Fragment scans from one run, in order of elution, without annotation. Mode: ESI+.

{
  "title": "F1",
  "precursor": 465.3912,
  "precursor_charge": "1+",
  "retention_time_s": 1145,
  "moz": [56.9520, 69.0660, 71.0030, 74.0510, 75.0880, 81.0040, 82.9921, 95.1110, 97.0990, 109.0410, 121.0410, 123.0310, 125.0550, 148.9281, 149.9790, 166.9691, 233.0901, 234.1950, 353.3310, 360.8930, 361.8510, 405.3221, 409.1810, 411.3481, 419.2601, 429.4241, 432.0710, 447.3830],
  "rel": [12, 7, 13, 100, 24, 7, 8, 12, 19, 13, 7, 8, 7, 55, 20, 14, 26, 32, 8, 12, 26, 8, 14, 6, 8, 11, 8, 24]
}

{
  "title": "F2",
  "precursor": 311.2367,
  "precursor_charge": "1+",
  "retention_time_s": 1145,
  "moz": [56.9810, 69.0461, 71.0781, 73.0421, 81.0420, 83.0860, 85.0160, 90.9850, 95.0600, 97.0470, 109.1100, 111.0930, 121.0390, 123.0120, 135.0880, 149.0851, 201.0191, 221.0201, 223.0810, 225.0710, 227.1100, 237.1370, 238.2970, 239.0970, 241.0361, 255.0690, 269.2160, 293.3150],
  "rel": [19, 16, 10, 10, 8, 12, 9, 31, 13, 14, 7, 8, 6, 7, 9, 5, 4, 78, 6, 53, 14, 4, 5, 100, 6, 13, 5, 14]
}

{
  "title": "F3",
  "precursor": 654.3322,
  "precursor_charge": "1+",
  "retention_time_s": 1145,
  "moz": [525.2100, 581.2900, 637.3160],
  "rel": [18, 100, 65]
}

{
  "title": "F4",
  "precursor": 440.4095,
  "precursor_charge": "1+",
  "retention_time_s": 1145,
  "moz": [61.9720, 71.1040, 80.9700, 95.0521, 97.0650, 156.0510, 183.8851, 283.2560, 300.2970, 339.9691, 340.3690, 380.1610, 405.3120, 422.2550, 423.3651],
  "rel": [5, 9, 5, 7, 6, 10, 5, 29, 19, 4, 100, 17, 8, 7, 6]
}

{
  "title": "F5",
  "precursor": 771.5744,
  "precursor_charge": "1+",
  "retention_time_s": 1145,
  "moz": [167.0550, 184.0970, 221.0191, 224.9670, 239.1310, 295.1301, 301.1540, 302.1140, 302.8711, 413.3740, 414.3141, 414.8651, 415.3240, 618.5390],
  "rel": [4, 51, 7, 5, 9, 4, 8, 8, 5, 70, 100, 5, 76, 4]
}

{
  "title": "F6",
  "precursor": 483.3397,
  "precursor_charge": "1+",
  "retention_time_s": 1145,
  "moz": [71.0930, 81.0210, 83.0520, 85.0560, 89.0520, 95.0730, 97.0920, 104.0100, 109.1110, 111.1301, 123.0611, 125.0021, 135.0240, 143.0861, 184.1260, 189.0860, 201.9770, 215.9931, 227.0830, 284.1851, 284.7271, 342.1900, 371.1160, 381.3290, 423.3050, 427.2591, 447.2501, 465.3150],
  "rel": [4, 8, 6, 6, 5, 7, 10, 11, 5, 6, 12, 100, 5, 5, 12, 5, 9, 7, 5, 5, 7, 5, 6, 25, 8, 97, 7, 11]
}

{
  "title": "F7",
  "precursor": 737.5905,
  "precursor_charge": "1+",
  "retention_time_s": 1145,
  "moz": [184.0950, 379.2150, 381.3640, 382.2910, 413.1830, 677.5460, 701.4991, 719.6021, 737.5961],
  "rel": [10, 78, 20, 4, 3, 29, 4, 4, 100]
}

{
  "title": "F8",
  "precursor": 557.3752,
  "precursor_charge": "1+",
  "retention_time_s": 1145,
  "moz": [67.0490, 81.0300, 95.0930, 100.0980, 113.0700, 202.0940, 220.8381, 285.0951, 295.0911, 340.2581, 355.0550, 355.3970, 390.2710, 397.1500, 411.4060, 415.1620, 425.3251, 445.2620, 446.2361, 454.2420, 484.2580, 499.3351, 500.5200, 501.3130, 502.2480, 502.8801, 540.2861, 540.7551],
  "rel": [9, 12, 12, 8, 9, 10, 7, 11, 9, 19, 7, 11, 14, 10, 7, 8, 7, 29, 65, 7, 11, 14, 9, 17, 100, 7, 14, 7]
}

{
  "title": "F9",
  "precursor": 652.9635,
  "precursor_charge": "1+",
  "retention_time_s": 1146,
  "moz": [312.6840, 354.7000, 356.9860, 384.7150, 385.0910, 400.0401, 400.9830, 413.0961, 426.7810, 433.6670, 440.9050, 468.8130, 483.8611, 484.2390, 485.0150, 510.8880, 514.7250, 525.2670, 525.9360, 526.3610, 552.4910, 552.9891, 584.9001, 593.0851, 617.6340],
  "rel": [5, 5, 5, 18, 8, 5, 4, 5, 48, 4, 6, 40, 19, 7, 7, 74, 9, 6, 31, 10, 4, 100, 32, 4, 6]
}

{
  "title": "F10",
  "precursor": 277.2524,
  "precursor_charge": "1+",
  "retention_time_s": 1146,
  "moz": [57.0070, 71.0171, 81.0260, 82.9900, 93.1030, 95.1281, 105.0070, 107.0780, 109.0800, 119.1510, 121.0250, 123.1220, 133.1230, 135.0830, 137.0610, 149.1480, 151.0950, 156.9921, 158.9951, 161.0830, 165.0461, 175.1660, 179.0051, 193.1810, 203.1131, 221.1020, 235.1761, 259.1550],
  "rel": [67, 52, 50, 14, 22, 81, 18, 41, 51, 14, 14, 24, 23, 24, 32, 17, 15, 23, 18, 30, 23, 18, 20, 17, 19, 63, 100, 40]
}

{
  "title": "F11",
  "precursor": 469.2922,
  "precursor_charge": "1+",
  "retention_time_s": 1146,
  "moz": [67.0340, 73.9971, 80.0180, 83.0780, 85.0160, 95.1011, 99.0400, 100.0551, 102.1140, 109.0800, 123.1390, 142.0100, 143.1120, 158.9880, 184.0411, 202.1610, 216.1310, 237.1800, 238.1260, 255.1021, 256.1090, 273.0321, 370.4010, 411.1650, 414.1590, 417.3310, 452.4660, 452.7730],
  "rel": [5, 6, 9, 7, 5, 10, 5, 17, 7, 13, 14, 6, 5, 10, 6, 16, 9, 93, 71, 100, 71, 5, 9, 13, 8, 15, 7, 6]
}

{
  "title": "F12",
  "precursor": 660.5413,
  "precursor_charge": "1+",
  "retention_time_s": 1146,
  "moz": [80.9770, 113.1280, 184.0300, 185.0000, 270.2720, 271.3300, 277.1880, 278.1880, 295.2620, 296.3200, 302.0511, 303.0650, 313.2790, 314.3000, 334.2130, 351.1410, 352.2650, 370.2581, 381.2260, 495.8460, 510.8430, 537.9460, 590.6210, 608.5230, 619.9110, 625.4940, 626.4601, 643.7410],
  "rel": [16, 12, 73, 11, 50, 44, 53, 42, 29, 16, 14, 15, 100, 78, 11, 25, 39, 34, 12, 26, 23, 23, 66, 30, 37, 14, 17, 13]
}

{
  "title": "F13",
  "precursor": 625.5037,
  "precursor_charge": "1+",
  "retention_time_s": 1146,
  "moz": [71.0270, 73.0491, 80.9970, 85.0561, 95.0891, 113.0770, 149.0650, 167.0231, 185.0991, 221.0641, 222.0430, 225.0860, 226.0680, 227.0130, 239.1230, 240.0500, 241.1090, 277.1390, 295.1990, 296.1170, 299.0461, 300.0700, 313.2700, 351.2531, 369.2280, 370.1530, 589.5440, 607.4600],
  "rel": [13, 12, 15, 14, 24, 20, 32, 28, 13, 56, 29, 100, 37, 18, 90, 56, 15, 82, 96, 47, 31, 26, 93, 22, 41, 36, 22, 13]
}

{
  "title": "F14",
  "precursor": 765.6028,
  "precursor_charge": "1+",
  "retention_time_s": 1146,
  "moz": [148.9911, 184.0170, 381.2910, 382.2640, 407.2840, 408.2770, 748.6271, 749.1691],
  "rel": [6, 15, 11, 14, 14, 16, 100, 5]
}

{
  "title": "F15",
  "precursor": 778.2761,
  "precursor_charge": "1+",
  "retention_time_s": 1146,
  "moz": [69.0320, 80.9721, 82.9380, 95.0160, 98.0910, 111.0800, 123.1070, 129.0820, 141.9590, 146.9860, 148.9210, 166.1340, 184.0650, 259.1351, 282.1210, 283.2610, 428.9810, 471.0450, 489.9781, 512.8591, 516.7740, 545.1321, 580.9210, 581.4030, 594.1450, 608.0840, 637.4861, 718.0211],
  "rel": [32, 93, 8, 10, 7, 19, 54, 12, 29, 16, 13, 21, 100, 7, 8, 9, 11, 12, 72, 19, 7, 10, 11, 8, 7, 14, 6, 6]
}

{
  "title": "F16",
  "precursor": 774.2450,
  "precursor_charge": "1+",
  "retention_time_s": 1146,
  "moz": [81.0950, 83.0940, 95.1051, 100.0721, 109.1080, 121.0940, 123.1231, 124.1131, 137.1260, 138.0901, 152.1251, 184.0160, 225.1340, 235.2100, 239.1190, 242.2010, 252.2541, 253.2511, 256.1400, 270.2520, 278.1530, 296.1950, 300.2250, 415.2090, 424.9200, 508.9870, 574.3470, 714.2260],
  "rel": [23, 8, 30, 71, 26, 11, 17, 35, 12, 62, 8, 34, 10, 36, 8, 9, 9, 14, 100, 23, 7, 90, 69, 8, 9, 11, 9, 7]
}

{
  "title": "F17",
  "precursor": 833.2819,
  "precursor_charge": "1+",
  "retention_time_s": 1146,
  "moz": [72.9710, 149.0830, 167.0320, 184.0710, 220.8780, 221.2340, 235.2500, 239.1921, 267.2580, 276.1070, 285.1140, 295.3051, 298.7610, 299.0790, 299.9130, 320.1680, 340.8850, 344.7490, 355.0031, 356.0520, 359.0010, 360.0120, 381.2090, 382.8020, 415.1630, 466.9120, 490.0370, 620.8810],
  "rel": [6, 13, 6, 16, 5, 8, 15, 15, 100, 8, 11, 48, 12, 17, 9, 8, 7, 6, 57, 36, 14, 7, 5, 9, 9, 6, 9, 7]
}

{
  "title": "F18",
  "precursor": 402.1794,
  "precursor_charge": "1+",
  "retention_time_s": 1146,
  "moz": [56.9930, 73.0070, 81.0480, 90.9710, 98.9781, 100.0480, 129.1380, 137.0740, 149.0790, 149.9760, 156.9520, 167.1390, 171.0800, 185.1340, 221.0771, 222.0681, 225.0311, 226.0901, 239.0670, 240.0720, 291.1450, 295.2170, 296.1480, 300.0220, 314.1200, 329.2631, 347.1501, 385.2860],
  "rel": [18, 10, 12, 12, 73, 23, 22, 16, 28, 16, 10, 27, 35, 16, 26, 39, 82, 96, 42, 72, 40, 22, 100, 38, 21, 25, 43, 27]
}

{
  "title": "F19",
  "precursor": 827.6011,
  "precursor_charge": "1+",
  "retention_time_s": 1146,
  "moz": [164.8861, 184.0670, 184.9960, 236.9600, 254.9880, 273.3170, 318.1320, 381.4190, 437.1741, 469.3300, 614.4580, 813.6620],
  "rel": [4, 77, 4, 6, 16, 5, 4, 7, 6, 100, 6, 4]
}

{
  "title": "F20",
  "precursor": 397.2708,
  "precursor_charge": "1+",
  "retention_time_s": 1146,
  "moz": [54.9481, 56.9940, 57.9790, 66.9320, 69.0640, 71.0380, 72.9970, 80.9860, 85.0421, 86.0900, 87.0370, 94.9690, 97.0700, 105.0161, 109.0130, 111.0840, 113.1211, 123.0460, 125.0430, 142.1500, 256.3201, 257.1120, 286.1510, 338.1870, 344.2971, 362.4000, 380.3181, 381.2520],
  "rel": [26, 100, 22, 21, 29, 65, 61, 59, 38, 22, 73, 100, 62, 64, 39, 46, 34, 49, 23, 28, 27, 31, 22, 38, 37, 30, 45, 24]
}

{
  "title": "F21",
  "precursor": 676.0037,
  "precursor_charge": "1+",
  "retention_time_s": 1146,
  "moz": [137.0520, 198.1560, 202.0780, 356.0830, 370.0760, 383.9980, 384.8170, 397.9840, 398.4290, 398.8051, 399.8990, 424.6670, 425.8260, 426.7720, 439.8180, 440.7701, 467.9030, 483.0141, 508.8501, 509.6010, 509.9970, 510.8400, 524.9250, 525.3040, 551.9510, 552.3900, 552.9821, 583.9811],
  "rel": [12, 15, 10, 22, 11, 54, 10, 10, 18, 18, 18, 9, 80, 11, 10, 14, 100, 29, 10, 9, 76, 9, 37, 20, 87, 10, 16, 19]
}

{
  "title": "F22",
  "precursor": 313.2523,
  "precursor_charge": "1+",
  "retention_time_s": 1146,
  "moz": [56.9870, 90.9520, 149.0040],
  "rel": [8, 100, 52]
}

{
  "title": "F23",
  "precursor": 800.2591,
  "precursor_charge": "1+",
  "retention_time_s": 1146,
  "moz": [86.0260, 148.9890, 149.9720, 184.0780, 279.2180, 557.0640, 583.9930, 598.0410, 612.0551, 626.0990, 655.1940, 684.2070],
  "rel": [9, 12, 5, 15, 6, 7, 4, 6, 11, 6, 7, 100]
}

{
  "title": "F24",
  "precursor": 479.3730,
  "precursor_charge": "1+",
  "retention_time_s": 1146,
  "moz": [71.0751, 73.0151, 88.0510, 89.0940, 148.9590, 152.9750, 165.0531, 202.1060, 221.0380, 222.9940, 224.0361, 240.1331, 285.0230, 285.9540, 298.1250, 299.1080, 300.0960, 355.0680, 356.1251, 372.1370, 419.3820, 461.3810],
  "rel": [9, 6, 100, 23, 4, 5, 4, 5, 6, 14, 11, 5, 9, 7, 4, 14, 22, 9, 37, 7, 8, 12]
}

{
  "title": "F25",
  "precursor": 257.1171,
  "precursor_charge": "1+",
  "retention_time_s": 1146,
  "moz": [54.9770, 56.9571, 69.0141, 81.0940, 82.9790, 89.0760, 93.0940, 95.0600, 97.0920, 105.0680, 108.0521, 109.0480, 121.1600, 123.1110, 133.0680, 135.1080, 136.0030, 145.1230, 147.0101, 149.0840, 159.0450, 161.1601, 172.9620, 175.0210, 187.1530, 201.0640, 215.2110, 239.1951],
  "rel": [9, 100, 12, 14, 11, 6, 7, 21, 6, 9, 13, 15, 8, 7, 23, 11, 12, 11, 12, 6, 16, 11, 12, 7, 13, 40, 9, 8]
}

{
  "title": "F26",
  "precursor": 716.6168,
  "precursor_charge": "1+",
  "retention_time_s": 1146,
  "moz": [89.0680, 119.0230, 121.1030, 123.0770, 133.0370, 177.1011, 184.0420, 291.2261, 325.3220, 326.3880, 327.2341, 358.3311, 381.3531, 385.6570, 427.0011, 427.8800, 469.8250, 483.4550, 484.8260, 511.7060, 512.1280, 543.9700, 564.7531, 573.4280, 579.9220, 592.7321, 620.4290, 681.5340],
  "rel": [15, 10, 7, 9, 14, 7, 80, 8, 7, 18, 33, 100, 45, 13, 7, 15, 11, 6, 6, 7, 10, 10, 7, 9, 12, 7, 9, 18]
}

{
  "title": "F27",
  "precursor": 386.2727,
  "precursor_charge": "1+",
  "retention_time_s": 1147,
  "moz": [57.0730, 71.0730, 73.0311, 74.0670, 81.0120, 85.0880, 90.9591, 94.9950, 99.0210, 101.0541, 149.0101, 150.0531, 167.0130, 168.0691, 221.0250, 222.0540, 225.0520, 226.0480, 226.9810, 228.0990, 239.0710, 240.1260, 245.0060, 281.9700, 296.1330, 298.9660, 299.9951, 368.2740],
  "rel": [22, 15, 28, 29, 9, 12, 24, 21, 17, 13, 26, 11, 20, 11, 30, 43, 88, 100, 15, 15, 45, 41, 9, 9, 12, 12, 22, 26]
}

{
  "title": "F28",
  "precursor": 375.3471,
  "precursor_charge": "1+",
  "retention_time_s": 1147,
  "moz": [56.9961, 71.0821, 72.9781, 74.9950, 81.0361, 83.1090, 85.0580, 89.0451, 91.0670, 97.1270, 98.9911, 109.0911, 110.9870, 120.9281, 123.0871, 133.0860, 135.0220, 137.1041, 147.1131, 149.0051, 151.0410, 161.0980, 165.0160, 235.0801, 287.1701, 319.1350, 339.0790, 357.1400],
  "rel": [43, 32, 10, 5, 10, 7, 26, 100, 8, 8, 15, 8, 6, 5, 10, 20, 8, 5, 5, 5, 36, 5, 11, 5, 6, 7, 5, 11]
}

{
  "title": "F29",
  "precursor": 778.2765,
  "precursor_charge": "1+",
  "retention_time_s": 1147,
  "moz": [69.1030, 70.0580, 80.9830, 88.0770, 123.1050, 142.0511, 143.0130, 184.1140, 185.0291, 393.1900, 413.2650, 490.8400, 513.8570, 526.0390, 581.5941, 582.2300, 638.4321, 719.6381],
  "rel": [6, 5, 14, 25, 6, 100, 21, 34, 15, 4, 7, 6, 4, 5, 5, 18, 4, 6]
}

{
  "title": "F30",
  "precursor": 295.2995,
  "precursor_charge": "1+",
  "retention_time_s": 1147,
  "moz": [56.9281, 70.9861, 72.9901, 91.0311, 95.0640, 109.0840, 221.1360, 224.9821, 227.0140, 277.2271],
  "rel": [19, 5, 21, 24, 6, 5, 6, 100, 16, 5]
}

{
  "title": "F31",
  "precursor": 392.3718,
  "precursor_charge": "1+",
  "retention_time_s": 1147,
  "moz": [57.0860, 72.1001, 149.0211, 149.9030, 167.0681, 168.0231],
  "rel": [11, 4, 100, 52, 10, 5]
}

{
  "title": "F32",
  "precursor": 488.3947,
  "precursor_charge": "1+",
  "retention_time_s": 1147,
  "moz": [56.9161, 67.0490, 69.0220, 71.0021, 74.0500, 81.0470, 85.0050, 95.0010, 97.1220, 101.0491, 113.0410, 119.1001, 123.0440, 135.1230, 141.1690, 187.1561, 313.2740, 327.1551, 341.2770, 347.3910, 376.0770, 432.2771, 453.3711, 453.7710, 470.2581],
  "rel": [9, 7, 4, 5, 24, 7, 8, 6, 5, 6, 9, 23, 7, 7, 5, 43, 7, 6, 100, 31, 6, 8, 54, 5, 6]
}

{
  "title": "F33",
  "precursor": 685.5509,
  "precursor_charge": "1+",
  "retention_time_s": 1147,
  "moz": [327.2151, 359.9720, 570.5690],
  "rel": [54, 7, 100]
}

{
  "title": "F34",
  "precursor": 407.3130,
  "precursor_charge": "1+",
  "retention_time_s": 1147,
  "moz": [56.9940, 69.0540, 70.9620, 81.0201, 83.1010, 84.9630, 95.0210, 97.0340, 109.0590, 111.0530, 123.0560, 127.0970, 135.0850, 137.0651, 149.0880, 151.0800, 153.0710, 164.9980, 171.0070, 179.1220, 239.0890, 267.2050, 295.1660, 311.1390, 347.4060, 351.2560, 361.2320, 389.2701],
  "rel": [31, 14, 8, 10, 20, 7, 13, 17, 12, 9, 16, 10, 8, 9, 11, 5, 6, 12, 6, 5, 12, 5, 44, 6, 5, 100, 14, 41]
}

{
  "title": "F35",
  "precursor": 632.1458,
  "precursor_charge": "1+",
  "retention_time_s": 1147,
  "moz": [69.0151, 73.9710, 111.0780, 128.1550, 154.1230, 327.2220, 328.1111, 382.3490, 413.2461, 490.0251, 507.8911, 534.0831, 534.5760, 549.9211, 588.1500, 614.4371],
  "rel": [37, 12, 9, 8, 8, 7, 8, 4, 5, 100, 6, 36, 5, 5, 5, 7]
}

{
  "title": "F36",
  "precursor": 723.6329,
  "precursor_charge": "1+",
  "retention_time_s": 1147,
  "moz": [81.0620, 123.0050, 133.0581, 184.0151, 340.2960, 365.3361, 381.1540, 413.0760, 413.3830, 441.2010, 623.4521, 705.2421],
  "rel": [5, 5, 7, 13, 17, 100, 5, 9, 9, 5, 6, 5]
}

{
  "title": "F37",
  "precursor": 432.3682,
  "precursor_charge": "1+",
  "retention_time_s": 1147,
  "moz": [69.0320, 74.0770, 119.0411, 135.1120, 158.9821, 355.2090],
  "rel": [6, 8, 100, 37, 20, 17]
}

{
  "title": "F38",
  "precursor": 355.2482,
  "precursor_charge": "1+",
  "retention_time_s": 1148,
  "moz": [56.9280, 71.0150, 72.9731, 90.9901, 95.0920, 267.1060, 268.9810, 285.0630, 313.0201],
  "rel": [11, 4, 62, 60, 6, 7, 16, 100, 5]
}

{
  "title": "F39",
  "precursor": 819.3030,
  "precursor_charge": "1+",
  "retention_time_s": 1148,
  "moz": [85.9250, 87.0591, 124.9010, 127.1160, 164.9111, 180.1570, 184.0491, 196.0301, 264.0690, 280.2610, 281.2191, 298.8980, 299.3591, 306.3831, 307.1400, 310.1981, 383.9230, 393.3161, 450.4871, 490.1850, 546.8251, 637.4641, 696.5060, 698.4450, 760.8340, 774.5570, 784.3090, 785.2120],
  "rel": [6, 6, 11, 6, 6, 7, 100, 10, 6, 19, 34, 6, 6, 6, 11, 10, 7, 8, 7, 6, 7, 8, 6, 7, 7, 8, 6, 17]
}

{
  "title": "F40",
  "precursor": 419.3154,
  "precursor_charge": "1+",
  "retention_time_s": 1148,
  "moz": [57.0151, 71.0251, 80.9240, 83.0070, 85.0871, 97.1361, 109.1150, 111.1190, 123.1110, 171.0790, 172.0810, 271.1890, 309.2280, 365.1811, 385.4570, 403.3590],
  "rel": [8, 10, 5, 7, 6, 5, 6, 7, 9, 16, 13, 32, 9, 100, 5, 11]
}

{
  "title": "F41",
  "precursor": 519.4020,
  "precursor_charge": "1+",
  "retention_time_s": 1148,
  "moz": [82.9771, 104.0731, 105.0690, 159.0551, 160.0110, 239.1290, 266.1880, 299.0620, 381.3550, 382.3130, 459.3110, 460.3051, 501.4211],
  "rel": [6, 17, 4, 93, 33, 18, 6, 8, 21, 100, 6, 20, 8]
}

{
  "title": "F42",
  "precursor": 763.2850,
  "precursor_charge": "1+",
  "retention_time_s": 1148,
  "moz": [69.0080, 74.0170, 83.0920, 97.1120, 98.1341, 122.9640, 184.0020, 240.1980, 265.8700, 266.3210, 267.1260, 282.1371, 302.2810, 302.9051, 393.2350, 393.7610, 413.1570, 489.9991, 490.5540, 491.0221, 534.0291, 534.4590, 535.0950, 647.0320, 701.4210, 703.3440, 745.3420],
  "rel": [7, 5, 12, 14, 6, 4, 7, 11, 5, 12, 9, 5, 5, 4, 100, 6, 5, 45, 14, 17, 17, 5, 23, 4, 5, 5, 29]
}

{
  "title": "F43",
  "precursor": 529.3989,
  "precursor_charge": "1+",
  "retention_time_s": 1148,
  "moz": [104.0680, 184.0760, 417.2380, 473.3120, 511.4170],
  "rel": [73, 100, 7, 5, 19]
}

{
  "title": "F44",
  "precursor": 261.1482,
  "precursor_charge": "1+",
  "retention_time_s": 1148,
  "moz": [54.9180, 56.9130, 67.0490, 71.0180, 80.9961, 93.0710, 95.0680, 97.0911, 107.0950, 113.0571, 119.0781, 120.8960, 122.9910, 134.9410, 147.0071, 148.9960, 158.9310, 159.9530, 163.1050, 164.9761, 172.9261, 176.8960, 187.0701, 205.1480, 215.1630, 219.1160, 233.0921, 243.1350],
  "rel": [27, 73, 17, 17, 34, 39, 41, 19, 51, 21, 15, 16, 19, 18, 20, 100, 34, 38, 28, 25, 19, 20, 23, 38, 16, 62, 27, 60]
}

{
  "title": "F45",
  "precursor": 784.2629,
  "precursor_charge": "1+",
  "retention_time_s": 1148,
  "moz": [81.0400, 86.0601, 95.0980, 113.9741, 122.1190, 137.0591, 138.0091, 169.1721, 184.1100, 245.1890, 262.3030, 263.1850, 266.3220, 267.2981, 280.2190, 284.2381, 286.2960, 288.1651, 306.2841, 310.2770, 393.3430, 394.2650, 413.3390, 414.2180, 740.3431, 766.2640, 784.2740],
  "rel": [2, 2, 5, 2, 1, 2, 12, 2, 35, 2, 21, 9, 2, 11, 8, 3, 2, 2, 27, 4, 23, 24, 12, 14, 2, 3, 100]
}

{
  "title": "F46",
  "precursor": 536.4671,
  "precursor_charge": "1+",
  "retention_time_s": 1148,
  "moz": [59.9541, 68.9940, 73.0361, 83.0941, 84.9881, 86.0300, 95.0610, 97.0421, 104.0210, 111.0741, 144.0910, 149.0390, 167.0110, 181.0100, 184.1131, 221.0851, 223.1240, 239.0941, 240.0230, 281.0010, 283.1420, 299.0760, 344.6780, 345.0240, 359.0740, 395.3980, 415.0041, 503.1140],
  "rel": [19, 9, 6, 15, 100, 4, 4, 12, 34, 6, 8, 15, 14, 7, 14, 7, 5, 5, 5, 19, 6, 85, 5, 7, 12, 4, 23, 8]
}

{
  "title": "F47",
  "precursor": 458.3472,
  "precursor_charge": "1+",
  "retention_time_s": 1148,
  "moz": [56.9410, 71.0250, 88.0130, 109.0470, 127.1171, 153.0470, 159.0320, 181.0661, 185.1010, 199.1700, 203.0810, 265.2550, 308.2971, 381.3581, 402.3091],
  "rel": [5, 7, 100, 10, 39, 11, 63, 20, 5, 9, 21, 8, 11, 64, 22]
}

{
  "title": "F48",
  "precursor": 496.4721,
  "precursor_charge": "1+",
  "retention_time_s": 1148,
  "moz": [104.0920, 184.0181, 356.4210, 396.4830, 478.3580],
  "rel": [66, 100, 4, 23, 15]
}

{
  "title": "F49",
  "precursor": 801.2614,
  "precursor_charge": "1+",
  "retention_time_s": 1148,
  "moz": [86.0590, 95.0960, 104.1301, 149.0151, 184.0271, 201.1241, 249.0731, 267.1260, 279.2321, 280.1230, 284.2210, 286.1220, 310.1051, 368.0850, 401.3160, 584.9051, 599.0370, 615.5110, 618.5930, 641.1340, 684.2271, 684.8070, 685.1940, 685.6201, 699.0500, 742.5350, 783.1620, 783.6560],
  "rel": [48, 21, 13, 13, 96, 16, 14, 19, 33, 42, 35, 24, 20, 13, 17, 17, 17, 12, 15, 12, 67, 35, 100, 18, 19, 14, 16, 14]
}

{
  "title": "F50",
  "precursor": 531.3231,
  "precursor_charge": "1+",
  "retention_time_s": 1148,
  "moz": [104.1040, 119.0031, 184.0930, 184.9730, 185.9690, 212.9900, 269.1501, 325.2030, 363.1610, 419.2610, 475.3101, 513.2600],
  "rel": [18, 11, 18, 9, 4, 6, 18, 43, 8, 77, 100, 9]
}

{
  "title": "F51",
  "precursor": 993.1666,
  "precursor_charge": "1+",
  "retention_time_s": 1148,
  "moz": [149.0450, 355.6631, 356.9950, 384.6910, 400.0220, 400.6501, 413.0110, 426.9361, 427.8130, 440.7790, 441.7340, 454.6880, 468.9380, 469.5400, 469.9250, 470.4560, 483.7600, 484.9280, 496.8260, 498.7690, 510.7511, 511.8470, 514.7910, 525.7711, 538.9421, 619.5941, 620.8530, 623.0160],
  "rel": [60, 14, 15, 33, 13, 14, 31, 23, 17, 13, 15, 23, 11, 17, 16, 11, 12, 20, 33, 13, 22, 40, 12, 19, 31, 12, 100, 28]
}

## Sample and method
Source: Homo sapiens
MS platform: Orbitrap Eclipse
Method: MS/MS in quadrupole linear ion trap
Material: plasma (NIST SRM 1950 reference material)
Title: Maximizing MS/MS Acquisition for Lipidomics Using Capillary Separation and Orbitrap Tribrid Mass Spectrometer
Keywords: lipidomics, nanoLC, tribrid instrument
